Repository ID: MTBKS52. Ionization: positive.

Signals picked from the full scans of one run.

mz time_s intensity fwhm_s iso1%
117.937 191 1.2e1 2 -
206.103 191 3.7e1 3 -
192.070 191 2.0e1 3 -
145.929 191 1.1e1 8 -
169.977 191 9.8e0 9 -
146.063 192 2.3e1 4 -
209.088 192 2.3e1 3 -
190.077 192 1.6e1 3 -
594.213 193 1.3e1 3 -
112.017 193 9.1e0 5 -
353.090 193 4.6e1 3 -
308.173 193 2.6e1 3 -
130.969 194 4.5e1 12 -
186.959 194 3.1e1 6 -
113.062 194 2.6e1 3 -
165.055 194 1.4e1 5 -
100.509 194 6.1e0 4 -
237.129 195 3.7e1 2 -
145.935 196 1.5e1 5 -
111.978 196 1.4e1 4 -
115.977 196 6.1e0 4 -
117.939 196 1.0e1 7 -
158.004 197 1.7e1 3 -
159.964 197 9.1e0 9 -
154.981 197 1.0e1 5 -
130.968 198 4.7e1 19 -
186.962 198 2.9e1 7 -
111.985 198 1.5e1 4 -
130.010 198 1.1e1 4 -
111.020 198 2.7e1 17 -
305.151 199 1.8e1 3 -
170.051 200 5.9e0 4 -
112.959 201 1.0e1 8 -
227.171 201 1.0e1 2 -
100.509 201 7.1e0 4 -
149.961 202 4.3e0 4 -
346.241 203 1.3e1 2 -
464.170 203 9.1e0 4 -
130.008 203 9.1e0 4 -
316.190 203 7.1e0 5 -
599.163 203 4.2e1 5 -
552.257 204 2.5e1 3 -
186.959 205 2.5e1 3 -
259.113 205 1.2e1 3 -
110.020 205 1.1e1 11 -
113.014 205 5.1e0 7 -
147.044 207 1.3e1 5 -
297.092 207 6.1e0 4 -
100.508 208 6.1e0 4 -
141.961 208 3.8e1 5 -
139.987 208 8.7e0 2 -
131.969 209 5.1e0 3 -
398.027 209 8.1e0 3 -
111.984 210 1.1e1 5 -
145.929 210 7.1e0 4 -
112.963 210 1.1e1 4 -
111.981 211 1.4e1 6 -
115.968 211 8.7e0 4 -
114.076 211 5.1e0 3 -
186.957 211 2.9e1 9 -
158.004 212 1.9e1 12 -
111.018 212 2.6e1 10 -
100.508 212 8.1e0 2 -
127.079 213 3.0e1 4 -
457.117 213 3.5e1 4 -
325.135 213 1.5e1 4 -
115.964 213 8.6e0 5 -
117.936 213 5.4e0 4 -
171.994 215 7.1e0 5 -
111.022 215 2.8e1 12 -
130.006 215 1.4e1 4 -
675.079 215 9.4e0 4 -
327.199 216 3.2e1 4 -
619.102 216 1.6e1 4 -
608.610 216 3.9e1 2 -
634.064 216 3.2e1 3 -
128.951 216 3.1e1 9 -
635.071 217 3.1e1 3 -
691.058 217 7.1e0 3 -
130.158 218 2.1e1 4 -
169.982 218 1.0e1 5 -
115.968 218 8.1e0 7 -
117.936 218 8.1e0 4 -
450.105 219 1.1e1 4 -
143.971 219 8.7e0 5 -
727.202 220 2.8e1 4 -
112.018 221 1.7e1 6 -
147.048 221 2.9e1 3 -
158.007 221 2.1e1 3 -
418.144 221 8.1e0 3 -
141.962 222 3.1e1 17 -
582.146 222 2.0e1 4 -
773.233 222 3.3e1 3 -
117.928 222 5.1e0 4 -
208.948 222 5.1e0 7 -
145.930 223 1.4e1 6 -
171.141 223 5.0e0 4 -
112.961 224 1.0e1 4 -
159.964 225 1.0e1 3 -
169.984 225 8.8e0 5 -
